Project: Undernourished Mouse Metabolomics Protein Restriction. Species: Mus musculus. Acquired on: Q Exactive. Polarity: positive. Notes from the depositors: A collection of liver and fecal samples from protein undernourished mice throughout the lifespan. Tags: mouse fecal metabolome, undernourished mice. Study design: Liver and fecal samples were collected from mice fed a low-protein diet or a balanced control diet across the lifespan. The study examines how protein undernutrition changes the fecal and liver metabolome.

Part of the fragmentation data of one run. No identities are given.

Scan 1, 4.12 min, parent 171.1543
1) 171.154/100
2) 72.046/94
3) 89.073/89
4) 148.981/41
5) 83.088/33
6) 55.056/30
7) 111.083/28
8) 89.942/26
9) 130.970/17
10) 107.954/17
11) 125.100/15
12) 69.072/9
13) 107.089/9
14) 86.099/8
15) 93.073/6
16) 71.931/6
17) 153.095/6
18) 111.047/4

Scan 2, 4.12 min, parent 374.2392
1) 86.099/100
2) 243.140/22
3) 132.106/22
4) 215.145/19
5) 84.047/18
6) 197.134/15
7) 102.058/9
8) 126.026/6
9) 69.072/4
10) 225.130/4
11) 129.070/3
12) 141.070/3
13) 83.063/3
14) 261.151/2
15) 107.053/2
16) 196.151/2
17) 84.083/2
18) 308.070/2

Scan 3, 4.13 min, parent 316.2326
1) 86.099/100
2) 157.138/41
3) 185.134/31
4) 132.106/9
5) 69.072/6
6) 203.146/6
7) 316.232/1
8) 143.063/1

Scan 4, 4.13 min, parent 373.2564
1) 86.099/100
2) 132.106/27
3) 83.063/21
4) 157.138/19
5) 84.047/17
6) 196.150/15
7) 355.241/15
8) 242.156/13
9) 185.133/13
10) 84.083/12
11) 197.134/12
12) 189.128/6
13) 147.117/5
14) 101.074/5
15) 143.122/4
16) 152.112/4
17) 214.161/4
18) 129.070/3

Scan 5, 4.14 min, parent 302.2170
1) 86.099/100
2) 143.122/85
3) 171.118/29
4) 75.057/13
5) 132.106/10
6) 69.072/7
7) 189.129/4
8) 129.106/2
9) 257.135/2
10) 107.088/2
11) 84.083/2
12) 217.912/2
13) 256.125/2
14) 70.000/2
15) 54.025/2

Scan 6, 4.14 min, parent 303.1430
1) 257.136/100
2) 303.143/39
3) 86.099/33
4) 229.140/33
5) 143.122/24
6) 171.117/10
7) 285.132/10
8) 84.083/8
9) 180.107/7
10) 201.145/7
11) 144.126/6
12) 128.074/6
13) 240.109/6
14) 138.096/5
15) 87.102/5
16) 243.120/5
17) 259.151/5
18) 82.068/5

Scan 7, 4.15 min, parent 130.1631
1) 130.163/100
2) 88.115/47
3) 87.006/15
4) 74.026/14
5) 57.072/10
6) 74.098/9
7) 89.942/6
8) 84.083/4
9) 78.001/4
10) 71.931/4
11) 113.967/4
12) 107.954/3
13) 84.047/3
14) 72.939/2
15) 70.067/2
16) 86.099/2
17) 93.017/2
18) 95.971/2

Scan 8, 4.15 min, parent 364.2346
1) 72.083/100
2) 171.154/34
3) 199.150/28
4) 55.056/7
5) 120.084/7
6) 166.091/5
7) 115.078/3
8) 97.068/2
9) 265.162/2
10) 152.075/2
11) 94.029/2
12) 74.879/1
13) 81.072/1
14) 111.934/1
15) 107.097/1
16) 54.897/1

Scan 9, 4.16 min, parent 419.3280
1) 71.088/100
2) 149.028/96
3) 85.104/56
4) 57.072/52
5) 86.099/22
6) 127.152/11
7) 121.032/6
8) 70.067/5
9) 72.083/5
10) 290.330/4
11) 170.087/4
12) 54.955/4
13) 84.082/3

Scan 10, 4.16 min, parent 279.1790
1) 120.084/100
2) 86.099/44
3) 149.028/12
4) 279.178/8
5) 219.063/6
6) 201.052/5
7) 103.057/4
8) 166.091/4
9) 132.106/2
10) 233.172/2
11) 93.073/2
12) 98.071/1
13) 124.090/1
14) 116.082/1
15) 204.050/1
16) 173.057/1

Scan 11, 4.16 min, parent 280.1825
1) 121.088/100
2) 120.084/94
3) 86.099/72
4) 87.102/26
5) 280.181/19
6) 202.056/13
7) 150.031/11
8) 149.027/11
9) 220.067/7
10) 201.051/6
11) 104.061/5
12) 219.063/5

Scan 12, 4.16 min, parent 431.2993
1) 72.083/100
2) 173.133/57
3) 86.099/50
4) 231.177/40
5) 201.129/40
6) 101.074/18
7) 74.062/14
8) 128.111/11
9) 56.051/7
10) 300.200/7
11) 55.056/7
12) 129.106/6
13) 132.106/6
14) 110.100/5
15) 84.047/4
16) 329.025/4
17) 387.242/3
18) 69.072/3
